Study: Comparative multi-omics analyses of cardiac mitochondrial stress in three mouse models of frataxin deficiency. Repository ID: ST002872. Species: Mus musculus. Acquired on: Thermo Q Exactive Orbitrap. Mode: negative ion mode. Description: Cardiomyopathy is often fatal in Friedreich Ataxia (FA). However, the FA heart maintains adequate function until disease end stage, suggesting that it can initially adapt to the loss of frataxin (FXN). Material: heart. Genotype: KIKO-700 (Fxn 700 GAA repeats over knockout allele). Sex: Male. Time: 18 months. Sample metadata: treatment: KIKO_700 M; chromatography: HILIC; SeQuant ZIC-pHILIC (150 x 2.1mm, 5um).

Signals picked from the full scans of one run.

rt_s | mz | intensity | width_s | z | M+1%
172 | 199.072 | 1.4e4 | 24 | - | -
172 | 160.999 | 1.3e4 | 24 | - | -
174 | 200.129 | 4.8e4 | 8 | - | -
174 | 144.992 | 4.2e4 | 7 | - | -
174 | 163.025 | 2.0e4 | 225 | - | -
174 | 119.025 | 2.0e4 | 16 | - | -
174 | 274.076 | 1.7e4 | 7 | - | -
174 | 213.067 | 1.6e4 | 11 | - | -
175 | 187.097 | 7.5e4 | 9 | - | -
175 | 230.049 | 5.6e4 | 5 | - | -
175 | 110.001 | 3.3e4 | 12 | - | -
175 | 118.041 | 3.2e4 | 11 | - | -
175 | 149.946 | 2.9e4 | 82 | - | -
175 | 216.088 | 2.2e4 | 56 | - | -
175 | 329.233 | 1.5e4 | 5 | - | -
175 | 139.076 | 1.3e4 | 5 | - | -
176 | 171.103 | 1.1e5 | 21 | - | -
176 | 241.073 | 8.2e4 | 12 | - | -
176 | 190.108 | 7.5e4 | 5 | - | -
176 | 229.144 | 4.0e4 | 7 | - | -
176 | 198.113 | 2.0e4 | 5 | - | -
176 | 189.113 | 1.6e4 | 9 | - | -
176 | 227.129 | 1.5e4 | 7 | - | -
176 | 138.039 | 1.3e4 | 25 | - | -
178 | 185.028 | 1.1e5 | 7 | - | -
178 | 187.134 | 9.0e4 | 5 | - | -
178 | 188.039 | 5.3e4 | 4 | - | -
178 | 169.087 | 5.2e4 | 7 | - | -
178 | 333.207 | 3.7e4 | 8 | - | -
178 | 127.076 | 2.6e4 | 24 | - | -
178 | 175.097 | 2.4e4 | 7 | - | -
178 | 232.083 | 2.2e4 | 30 | - | -
178 | 183.103 | 2.0e4 | 19 | - | -
178 | 200.056 | 1.6e4 | 62 | - | -
178 | 125.044 | 1.2e4 | 42 | - | -
179 | 145.087 | 1.3e5 | 5 | - | -
179 | 331.191 | 3.5e4 | 9 | - | -
179 | 177.032 | 2.6e4 | 19 | - | -
179 | 112.056 | 2.0e4 | 51 | - | -
179 | 514.284 | 1.9e4 | 15 | - | -
179 | 305.173 | 1.6e4 | 5 | - | -
179 | 199.061 | 1.4e4 | 15 | - | -
179 | 116.043 | 1.2e4 | 11 | - | -
180 | 228.160 | 3.4e4 | 7 | - | -
180 | 369.228 | 3.4e4 | 7 | - | -
180 | 119.976 | 2.3e4 | 30 | - | -
180 | 207.012 | 2.0e4 | 11 | - | -
180 | 137.967 | 1.3e4 | 16 | - | -
180 | 138.067 | 1.3e4 | 5 | - | -
182 | 151.021 | 1.4e4 | 104 | - | -
182 | 211.134 | 1.4e4 | 21 | - | -
183 | 232.065 | 3.5e4 | 12 | - | -
183 | 125.900 | 1.5e4 | 28 | - | -
183 | 212.979 | 1.4e4 | 11 | - | -
183 | 125.007 | 1.2e4 | 17 | - | -
184 | 181.009 | 5.4e4 | 157 | - | -
184 | 177.034 | 1.4e4 | 8 | - | -
186 | 112.981 | 3.9e4 | 13 | - | -
186 | 254.013 | 2.8e4 | 19 | - | -
186 | 112.979 | 1.5e4 | 17 | - | -
187 | 119.025 | 1.5e4 | 50 | - | -
187 | 205.072 | 1.3e4 | 59 | - | -
188 | 112.954 | 3.3e4 | 18 | - | -
188 | 173.057 | 1.2e4 | 20 | - | -
190 | 356.103 | 4.4e4 | 29 | - | -
190 | 170.944 | 3.6e4 | 17 | - | -
190 | 184.938 | 1.9e4 | 161 | - | -
190 | 115.023 | 1.5e4 | 178 | - | -
190 | 152.978 | 1.4e4 | 7 | - | -
190 | 74.962 | 1.4e4 | 100 | - | -
190 | 154.034 | 1.2e4 | 20 | - | -
191 | 109.006 | 8.3e4 | 5 | - | -
191 | 109.009 | 3.4e4 | 15 | - | -
191 | 101.981 | 2.9e4 | 86 | - | -
191 | 177.048 | 1.7e4 | 45 | - | -
191 | 183.077 | 1.4e4 | 28 | - | -
191 | 119.039 | 1.4e4 | 17 | - | -
191 | 172.941 | 1.3e4 | 11 | - | -
191 | 145.025 | 1.2e4 | 11 | - | -
192 | 194.988 | 8.2e4 | 21 | - | -
192 | 226.978 | 5.8e4 | 17 | - | -
192 | 257.969 | 2.8e4 | 17 | - | -
192 | 248.960 | 2.3e4 | 18 | - | -
192 | 296.082 | 1.7e4 | 20 | - | -
192 | 103.976 | 1.6e4 | 13 | - | -
194 | 112.982 | 6.0e4 | 14 | - | -
194 | 113.017 | 2.8e4 | 22 | - | -
194 | 198.077 | 1.5e4 | 53 | - | -
194 | 208.054 | 1.4e4 | 28 | - | -
196 | 336.037 | 1.2e5 | 38 | - | -
196 | 112.981 | 7.1e4 | 22 | - | -
196 | 191.010 | 1.7e4 | 120 | - | -
197 | 109.001 | 4.2e4 | 45 | - | -
197 | 112.991 | 2.8e4 | 16 | - | -
197 | 128.030 | 2.5e4 | 160 | - | -
197 | 281.248 | 1.6e4 | 127 | - | -
197 | 187.072 | 1.3e4 | 25 | - | -
199 | 174.077 | 1.3e4 | 18 | - | -
199 | 277.144 | 1.2e4 | 16 | - | -
199 | 187.015 | 1.2e4 | 18 | - | -
201 | 112.023 | 1.7e4 | 9 | - | -
201 | 163.061 | 1.5e4 | 144 | - | -
201 | 144.992 | 1.4e4 | 13 | - | -
201 | 157.033 | 1.3e4 | 21 | - | -
201 | 173.009 | 1.2e4 | 16 | - | -
201 | 148.970 | 1.2e4 | 20 | - | -
203 | 205.035 | 2.3e4 | 33 | - | -
203 | 395.089 | 1.3e4 | 66 | - | -
204 | 149.989 | 8.0e4 | 29 | - | -
204 | 109.000 | 4.2e4 | 31 | - | -
204 | 337.040 | 2.3e4 | 37 | - | -
204 | 222.937 | 2.1e4 | 150 | - | -
204 | 107.008 | 1.5e4 | 18 | - | -
204 | 431.047 | 1.4e4 | 34 | - | -
204 | 291.027 | 1.3e4 | 25 | - | -
204 | 160.999 | 1.2e4 | 34 | - | -
205 | 112.015 | 4.8e4 | 158 | - | -
205 | 210.054 | 1.4e4 | 20 | - | -
205 | 274.962 | 1.4e4 | 24 | - | -
207 | 198.892 | 1.2e4 | 41 | - | -
207 | 119.039 | 1.2e4 | 22 | - | -
208 | 172.098 | 4.8e4 | 43 | - | -
208 | 183.102 | 1.2e4 | 22 | - | -
209 | 193.050 | 1.8e4 | 54 | - | -
209 | 148.023 | 1.2e4 | 13 | - | -
211 | 116.907 | 5.4e4 | 21 | - | -
211 | 118.904 | 4.8e4 | 21 | - | -
211 | 162.894 | 2.9e4 | 18 | - | -
211 | 160.897 | 2.3e4 | 20 | - | -
211 | 106.981 | 1.2e4 | 29 | - | -
212 | 150.948 | 1.5e4 | 38 | - | -
212 | 183.041 | 1.5e4 | 64 | - | -
212 | 132.057 | 1.3e4 | 61 | - | -
212 | 203.046 | 1.3e4 | 29 | - | -
213 | 149.984 | 1.7e4 | 63 | - | -
213 | 235.102 | 1.5e4 | 17 | - | -
213 | 302.107 | 1.5e4 | 24 | - | -
213 | 202.014 | 1.5e4 | 65 | - | -
213 | 278.063 | 1.4e4 | 21 | - | -
213 | 135.056 | 1.3e4 | 49 | - | -
213 | 112.012 | 1.3e4 | 13 | - | -
214 | 112.023 | 2.1e4 | 14 | - | -
214 | 183.077 | 1.3e4 | 13 | - | -
216 | 279.057 | 3.9e4 | 28 | - | -
216 | 246.057 | 1.3e4 | 53 | - | -
217 | 208.065 | 5.6e4 | 22 | - | -
217 | 166.062 | 1.2e4 | 45 | - | -
217 | 150.887 | 1.2e4 | 12 | - | -
218 | 304.078 | 5.6e4 | 28 | - | -
218 | 176.093 | 2.8e4 | 26 | - | -
218 | 131.054 | 1.3e4 | 104 | - | -
218 | 157.014 | 1.3e4 | 111 | - | -
218 | 136.051 | 1.2e4 | 115 | - | -
220 | 241.083 | 1.3e5 | 30 | 1 | 15
220 | 277.059 | 1.1e5 | 28 | - | -
220 | 301.104 | 9.9e4 | 28 | - | -
220 | 156.965 | 1.9e4 | 144 | - | -
222 | 154.025 | 4.2e4 | 12 | - | -
222 | 174.023 | 1.6e4 | 21 | - | -
222 | 96.987 | 1.5e4 | 81 | - | -
222 | 195.030 | 1.3e4 | 14 | - | -
222 | 177.055 | 1.3e4 | 29 | - | -
226 | 110.001 | 3.7e4 | 133 | - | -
226 | 100.946 | 2.5e4 | 13 | - | -
226 | 112.055 | 2.2e4 | 92 | - | -
226 | 138.028 | 2.1e4 | 32 | - | -
226 | 151.021 | 1.4e4 | 37 | - | -
226 | 179.903 | 1.2e4 | 8 | - | -
228 | 98.949 | 5.8e4 | 15 | - | -
228 | 94.925 | 4.1e4 | 109 | - | -
228 | 149.947 | 2.7e4 | 16 | - | -
228 | 132.038 | 1.8e4 | 88 | - | -
228 | 177.048 | 1.7e4 | 43 | - | -
228 | 125.044 | 1.5e4 | 29 | - | -
228 | 83.014 | 1.3e4 | 31 | - | -
229 | 148.077 | 1.3e4 | 19 | - | -
229 | 198.077 | 1.2e4 | 12 | - | -
229 | 187.072 | 1.2e4 | 15 | - | -
230 | 121.041 | 5.0e4 | 54 | - | -
230 | 155.010 | 1.8e4 | 153 | - | -
232 | 188.986 | 6.1e4 | 17 | - | -
232 | 138.039 | 1.4e4 | 67 | - | -
232 | 140.072 | 1.2e4 | 65 | - | -
232 | 148.999 | 1.2e4 | 66 | - | -
233 | 211.072 | 1.9e4 | 27 | - | -
233 | 137.010 | 1.4e4 | 51 | - | -
233 | 195.077 | 1.2e4 | 12 | - | -
234 | 149.989 | 8.6e4 | 30 | - | -
234 | 119.976 | 2.3e4 | 30 | - | -
234 | 220.082 | 1.9e4 | 44 | - | -
234 | 172.958 | 1.6e4 | 24 | - | -
234 | 166.994 | 1.6e4 | 151 | - | -
234 | 427.053 | 1.3e4 | 20 | - | -
234 | 431.047 | 1.3e4 | 39 | - | -
234 | 160.999 | 1.2e4 | 20 | - | -
234 | 171.012 | 1.2e4 | 13 | - | -
236 | 200.056 | 1.5e4 | 52 | - | -
236 | 117.075 | 1.2e4 | 51 | - | -
237 | 109.001 | 4.3e4 | 46 | - | -
237 | 145.025 | 1.4e4 | 35 | - | -
